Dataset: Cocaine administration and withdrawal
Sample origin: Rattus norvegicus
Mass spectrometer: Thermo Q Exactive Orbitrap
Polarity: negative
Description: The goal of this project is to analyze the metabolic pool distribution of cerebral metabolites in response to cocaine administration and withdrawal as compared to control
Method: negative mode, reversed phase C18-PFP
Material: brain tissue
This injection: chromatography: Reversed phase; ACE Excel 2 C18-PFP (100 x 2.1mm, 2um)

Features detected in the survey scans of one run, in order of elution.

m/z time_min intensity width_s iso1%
230.3 5.06 1.3e4 3 -
459.4 5.06 9.0e3 5 -
959.5 5.06 8.8e3 3 -
990.6 5.06 6.5e3 2 -
800.9 5.06 6.3e3 2 69
231.3 5.06 6.2e3 3 -
980.1 5.06 5.9e3 3 -
667.1 5.06 5.8e3 3 -
621.6 5.06 5.6e3 3 -
393.0 5.06 5.5e3 4 -
206.3 5.07 1.2e4 3 -
914.2 5.07 1.0e4 3 -
436.6 5.07 8.0e3 3 -
533.3 5.07 6.9e3 5 -
816.3 5.07 6.6e3 3 -
413.2 5.07 6.3e3 7 -
806.0 5.07 5.8e3 2 -
899.2 5.07 5.5e3 7 -
291.2 5.07 1.3e4 10 -
353.2 5.07 1.2e4 4 -
205.1 5.07 7.6e3 3 -
349.1 5.07 7.3e3 5 -
961.3 5.07 6.1e3 3 -
609.4 5.07 5.9e3 7 -
886.0 5.07 5.7e3 4 -
194.1 5.08 3.5e4 2 -
462.9 5.08 3.1e4 1 -
185.1 5.08 2.7e4 4 -
383.0 5.08 1.8e4 3 -
361.1 5.08 1.6e4 2 -
356.5 5.08 1.1e4 6 -
524.3 5.08 1.0e4 3 -
488.5 5.08 1.0e4 3 -
370.3 5.08 8.4e3 3 -
419.2 5.08 6.2e3 7 -
678.4 5.08 6.1e3 4 -
340.2 5.08 5.7e3 4 -
325.3 5.09 1.4e4 4 -
645.3 5.09 7.2e3 9 -
641.3 5.09 5.5e3 13 -
209.2 5.09 2.1e4 2 17
517.2 5.09 1.4e4 3 50
654.4 5.09 7.1e3 2 -
643.3 5.09 6.9e3 3 -
938.5 5.09 6.3e3 5 -
634.5 5.09 6.1e3 3 -
516.4 5.09 6.0e3 5 -
479.3 5.10 1.5e4 3 43
245.2 5.10 1.3e4 2 -
382.4 5.10 1.0e4 4 -
412.3 5.10 1.0e4 2 -
771.5 5.10 7.1e3 3 -
348.4 5.10 6.2e3 4 -
265.2 5.11 1.6e4 3 -
430.4 5.11 9.5e3 2 -
953.3 5.11 8.4e3 2 -
944.4 5.11 7.7e3 3 -
859.7 5.11 6.1e3 4 -
315.3 5.12 2.9e4 2 -
301.1 5.12 2.4e4 3 25
741.5 5.12 1.1e4 4 -
611.3 5.12 1.0e4 4 44
973.9 5.12 6.4e3 5 -
320.3 5.12 5.8e3 10 -
927.6 5.12 5.7e3 5 -
426.3 5.12 5.6e3 8 -
420.3 5.12 5.5e3 10 -
368.3 5.12 5.5e3 14 -
329.3 5.12 1.6e4 3 -
808.9 5.12 1.0e4 3 -
421.0 5.12 9.4e3 5 -
900.5 5.12 9.0e3 2 -
856.9 5.12 8.9e3 3 -
431.4 5.12 8.4e3 5 -
336.6 5.12 7.9e3 4 -
764.5 5.12 7.1e3 4 -
396.3 5.12 6.9e3 2 -
874.8 5.12 6.7e3 3 -
703.2 5.12 6.2e3 4 -
432.3 5.12 5.6e3 11 -
233.2 5.13 1.4e4 2 -
463.3 5.13 1.3e4 3 -
858.8 5.13 7.8e3 8 -
725.2 5.13 7.0e3 4 -
829.4 5.13 6.8e3 7 -
779.3 5.13 6.4e3 6 -
761.5 5.13 6.0e3 3 -
559.1 5.13 5.7e3 4 -
764.2 5.13 5.5e3 5 -
337.2 5.14 1.7e4 2 25
913.7 5.14 1.5e4 3 -
288.1 5.14 1.4e4 2 -
417.2 5.14 1.4e4 2 -
493.3 5.14 1.2e4 4 -
715.3 5.14 9.5e3 2 -
722.9 5.14 9.5e3 2 -
776.6 5.14 8.0e3 3 -
564.6 5.14 7.6e3 3 -
856.5 5.14 6.5e3 4 -
435.3 5.14 6.0e3 6 -
581.9 5.14 5.8e3 4 -
354.4 5.14 5.7e3 3 -
449.4 5.15 2.3e4 2 27
701.0 5.15 1.9e4 2 38
740.6 5.15 1.8e4 3 -
951.4 5.15 1.8e4 4 37
784.9 5.15 1.6e4 4 -
996.6 5.15 1.4e4 2 -
688.6 5.15 1.0e4 4 -
514.1 5.15 8.9e3 3 -
973.1 5.15 7.1e3 3 -
380.4 5.15 5.8e3 2 -
304.3 5.15 1.8e4 2 -
235.2 5.15 1.8e4 2 -
997.2 5.15 1.5e4 2 -
479.4 5.15 1.3e4 2 -
513.2 5.15 1.3e4 2 -
766.0 5.15 1.2e4 2 -
305.2 5.15 1.1e4 4 -
416.2 5.15 1.0e4 6 -
447.4 5.15 9.9e3 3 -
476.1 5.15 8.5e3 2 -
515.3 5.15 8.4e3 3 -
805.6 5.15 7.9e3 3 -
868.6 5.15 7.6e3 10 -
871.1 5.15 7.6e3 2 -
845.6 5.15 5.9e3 4 -
539.4 5.15 5.8e3 6 -
236.3 5.15 5.6e3 2 -
557.4 5.15 5.5e3 8 -
319.3 5.16 2.9e4 6 -
901.4 5.16 1.6e4 3 -
947.3 5.16 1.4e4 2 37
822.5 5.16 1.4e4 2 -
762.4 5.16 7.5e3 5 67
580.4 5.16 7.4e3 3 -
503.6 5.16 7.0e3 1 -
656.4 5.16 6.7e3 3 -
898.3 5.16 6.7e3 3 -
490.3 5.16 6.7e3 4 -
914.7 5.16 6.6e3 2 -
555.3 5.16 6.4e3 4 -
501.4 5.16 6.1e3 8 -
941.4 5.16 5.8e3 9 -
767.7 5.16 5.6e3 7 -
889.8 5.16 5.5e3 7 -
402.1 5.16 2.9e4 2 -
471.6 5.16 2.0e4 2 -
965.3 5.16 1.3e4 7 -
743.5 5.16 1.2e4 2 -
506.2 5.16 1.2e4 3 -
540.7 5.16 1.1e4 3 -
284.3 5.16 1.1e4 2 -
806.7 5.16 9.7e3 3 -
589.2 5.16 9.1e3 3 -
405.3 5.16 8.9e3 4 -
785.3 5.16 8.4e3 6 -
362.5 5.16 8.0e3 4 -
469.3 5.16 7.5e3 2 -
522.4 5.16 6.6e3 4 -
646.6 5.16 6.0e3 5 -
629.4 5.16 6.0e3 4 -
398.2 5.17 3.0e4 2 -
203.3 5.17 2.5e4 2 -
399.2 5.17 2.2e4 2 -
494.1 5.17 1.7e4 4 -
384.4 5.17 1.7e4 3 -
953.3 5.17 1.7e4 2 -
828.1 5.17 1.3e4 4 -
363.2 5.17 1.3e4 2 -
422.5 5.17 9.8e3 2 -
425.3 5.17 9.7e3 2 -
481.3 5.17 9.6e3 8 -
887.3 5.17 9.5e3 3 -
847.9 5.17 9.5e3 4 -
983.2 5.17 8.8e3 2 -
895.4 5.17 7.6e3 4 -
833.6 5.17 6.6e3 4 -
579.3 5.17 6.6e3 5 -
85.0 5.17 6.2e3 7 -
831.4 5.17 6.1e3 2 -
924.9 5.17 5.9e3 6 -
181.0 5.17 5.8e3 15 -
406.3 5.17 5.8e3 11 -
532.4 5.17 5.6e3 4 -
553.0 5.17 5.5e3 4 -
766.5 5.18 2.0e4 2 -
705.2 5.18 1.8e4 3 34
650.4 5.18 1.0e4 3 -
855.2 5.18 9.0e3 4 -
879.6 5.18 8.6e3 7 -
847.0 5.18 7.9e3 2 -
769.4 5.18 6.4e3 2 -
574.4 5.18 6.2e3 6 -
609.2 5.18 6.2e3 6 -
428.4 5.18 5.8e3 3 -
543.5 5.18 5.6e3 3 -
803.3 5.18 5.4e3 7 -
900.2 5.18 2.4e4 2 -
861.5 5.18 1.5e4 4 -
964.6 5.18 1.5e4 4 -
727.0 5.18 1.3e4 3 -
799.8 5.18 9.6e3 2 -
728.4 5.18 8.8e3 5 -
827.6 5.18 8.0e3 4 -
427.4 5.18 7.9e3 2 -
559.5 5.18 7.6e3 6 -
832.8 5.18 6.9e3 7 -
792.2 5.18 5.7e3 6 -
285.2 5.19 3.3e4 2 -
385.2 5.19 1.2e4 6 -
429.2 5.19 8.7e3 3 -
985.9 5.19 7.3e3 2 -
918.6 5.19 6.5e3 3 -
752.1 5.19 5.7e3 4 -
370.3 5.20 2.0e4 2 -
801.2 5.20 1.8e4 3 -
938.9 5.20 1.7e4 5 -
444.5 5.20 1.3e4 3 -
447.3 5.20 1.3e4 3 -
262.2 5.20 1.2e4 3 -
388.2 5.20 1.1e4 2 -
883.6 5.20 9.4e3 2 -
289.1 5.20 7.1e3 3 -
793.8 5.20 7.1e3 2 -
811.5 5.20 6.3e3 2 -
205.1 5.20 6.2e3 3 -
387.0 5.21 2.4e4 2 -
931.7 5.21 2.2e4 5 -
541.3 5.21 1.4e4 3 -
950.4 5.21 1.3e4 3 -
685.3 5.21 1.3e4 6 -
906.3 5.21 1.1e4 3 -
433.3 5.21 8.3e3 6 -
865.2 5.21 7.5e3 4 -
973.5 5.21 6.9e3 3 -
915.3 5.21 6.3e3 2 -
566.5 5.21 6.0e3 9 -
877.3 5.21 5.9e3 6 -
817.5 5.21 5.6e3 3 -
905.5 5.21 5.6e3 2 -
277.3 5.21 2.7e4 3 -
822.1 5.21 2.5e4 5 67
243.2 5.21 1.5e4 3 -
563.1 5.21 1.4e4 2 -
828.4 5.21 8.9e3 3 -
928.7 5.21 8.1e3 4 -
306.3 5.21 7.5e3 3 -
842.5 5.21 6.7e3 6 84
326.4 5.21 6.4e3 3 -
357.0 5.22 3.7e4 2 32
381.1 5.22 3.1e4 4 -
815.6 5.22 2.9e4 2 -
403.2 5.22 2.8e4 2 -
461.4 5.22 1.7e4 3 -
863.4 5.22 1.4e4 3 -
371.2 5.22 1.3e4 6 -
486.7 5.22 1.1e4 2 -
348.9 5.22 9.9e3 2 -
632.4 5.22 9.1e3 4 -
746.5 5.22 8.8e3 6 -
856.2 5.22 7.7e3 3 -
294.3 5.22 5.8e3 3 -
380.9 5.23 3.2e4 3 -
307.2 5.23 2.0e4 2 -
800.1 5.23 1.4e4 4 -
382.1 5.23 1.3e4 3 -
709.3 5.23 9.3e3 3 -
451.4 5.23 8.9e3 9 -
937.4 5.23 8.4e3 3 -
129.1 5.23 8.4e3 5 -
873.3 5.23 7.2e3 8 -
173.1 5.23 6.9e3 8 -
542.5 5.23 6.2e3 4 -
252.2 5.23 3.2e4 2 -
475.0 5.23 2.9e4 2 -
464.7 5.23 2.3e4 2 -
526.4 5.23 1.9e4 2 -
115.0 5.23 1.6e4 2 -
274.1 5.23 1.5e4 2 -
453.2 5.23 1.2e4 6 -
335.1 5.23 1.2e4 2 -
733.3 5.23 1.2e4 3 -
734.8 5.23 1.1e4 4 -
491.2 5.23 1.1e4 4 -
413.3 5.23 1.1e4 6 -
647.1 5.23 1.1e4 2 -
158.2 5.23 1.0e4 2 -
584.0 5.23 9.5e3 4 56
569.8 5.23 9.5e3 4 -
986.3 5.23 8.8e3 5 -
419.3 5.23 8.7e3 6 -
859.0 5.23 8.6e3 2 73
955.2 5.23 8.1e3 2 -
922.5 5.23 7.6e3 4 -
924.3 5.23 6.8e3 5 -
911.7 5.23 6.4e3 3 -
587.4 5.23 5.6e3 3 -
439.4 5.24 3.6e4 2 40
939.7 5.24 2.9e4 5 -
476.0 5.24 2.4e4 2 25
437.4 5.24 2.1e4 2 -
950.0 5.24 2.0e4 2 -
658.7 5.24 1.8e4 3 -
773.5 5.24 1.8e4 3 37
930.3 5.24 1.5e4 2 -
238.3 5.24 1.5e4 2 -
479.4 5.24 1.3e4 3 -
806.5 5.24 1.3e4 6 -
831.7 5.24 1.2e4 3 -
915.6 5.24 1.1e4 2 -
678.6 5.24 1.0e4 4 -
844.3 5.24 9.8e3 3 62
661.7 5.24 9.4e3 3 -
883.5 5.24 9.3e3 2 -
700.0 5.24 8.9e3 3 -
830.5 5.24 8.3e3 2 -
549.4 5.24 8.0e3 3 -
322.3 5.24 7.9e3 6 -
644.1 5.24 7.7e3 5 -
923.8 5.24 7.6e3 3 -
860.4 5.24 6.7e3 5 -
711.6 5.24 6.3e3 6 -
435.4 5.25 3.6e4 2 26
438.5 5.25 3.6e4 4 -
938.2 5.25 3.1e4 2 -
426.1 5.25 2.7e4 2 -
317.2 5.25 2.6e4 2 33
829.2 5.25 2.1e4 2 -
787.1 5.25 2.1e4 5 -
833.5 5.25 2.0e4 2 -
498.4 5.25 2.0e4 3 -
325.9 5.25 1.9e4 2 -
321.2 5.25 1.8e4 6 -
609.3 5.25 1.6e4 2 -
807.4 5.25 1.6e4 1 -
649.4 5.25 1.6e4 4 -
417.2 5.25 1.6e4 5 -
843.0 5.25 1.4e4 3 -
459.4 5.25 1.2e4 4 -
953.8 5.25 1.1e4 3 -
790.5 5.25 1.1e4 4 -
907.6 5.25 9.6e3 4 -
956.7 5.25 9.6e3 2 -
629.8 5.25 9.2e3 2 -
647.8 5.25 8.7e3 4 -
458.3 5.25 8.4e3 2 -
608.5 5.25 8.1e3 4 -
431.2 5.25 7.9e3 5 -
993.7 5.25 7.8e3 2 -
488.3 5.25 7.0e3 6 -
574.2 5.25 6.4e3 3 -
567.4 5.25 2.4e4 2 33
365.0 5.25 1.9e4 1 -
360.8 5.25 1.5e4 3 -
763.3 5.25 1.4e4 3 -
465.3 5.25 1.3e4 3 -
930.7 5.25 1.2e4 2 -
987.5 5.25 1.1e4 3 -
487.2 5.25 1.1e4 2 -
897.1 5.25 1.0e4 4 -
671.3 5.25 1.0e4 6 -
506.5 5.25 9.5e3 2 -
481.0 5.25 8.7e3 2 -
707.2 5.25 8.6e3 2 -
808.8 5.25 8.2e3 4 -
485.5 5.25 8.2e3 3 -
612.4 5.25 8.2e3 1 -
668.5 5.25 8.0e3 3 -
996.6 5.25 7.7e3 3 -
579.2 5.25 5.8e3 3 -
563.6 5.25 5.7e3 4 -
822.6 5.26 3.1e4 3 -
293.2 5.26 2.5e4 2 -
682.0 5.26 1.4e4 4 -
564.5 5.26 1.4e4 3 -
230.2 5.26 1.3e4 1 -
386.2 5.26 1.3e4 1 -
889.3 5.26 1.2e4 6 -
805.5 5.26 1.1e4 3 -
982.4 5.26 1.1e4 3 65
533.3 5.26 1.1e4 2 -
898.4 5.26 1.0e4 2 84
376.6 5.26 9.7e3 2 -
772.5 5.26 9.7e3 6 -
856.5 5.26 9.3e3 5 -
799.3 5.26 9.2e3 3 -
918.3 5.26 8.9e3 2 -
816.3 5.26 8.8e3 7 -
936.7 5.26 8.3e3 7 -
604.4 5.26 6.9e3 1 -
894.2 5.26 6.0e3 9 -
956.0 5.26 5.8e3 2 -
972.4 5.26 5.6e3 4 -
821.7 5.27 3.0e4 3 -
359.3 5.27 2.4e4 4 -
876.7 5.27 1.4e4 4 -
329.3 5.27 1.3e4 7 -
472.5 5.27 1.2e4 2 -
183.1 5.27 1.0e4 6 -
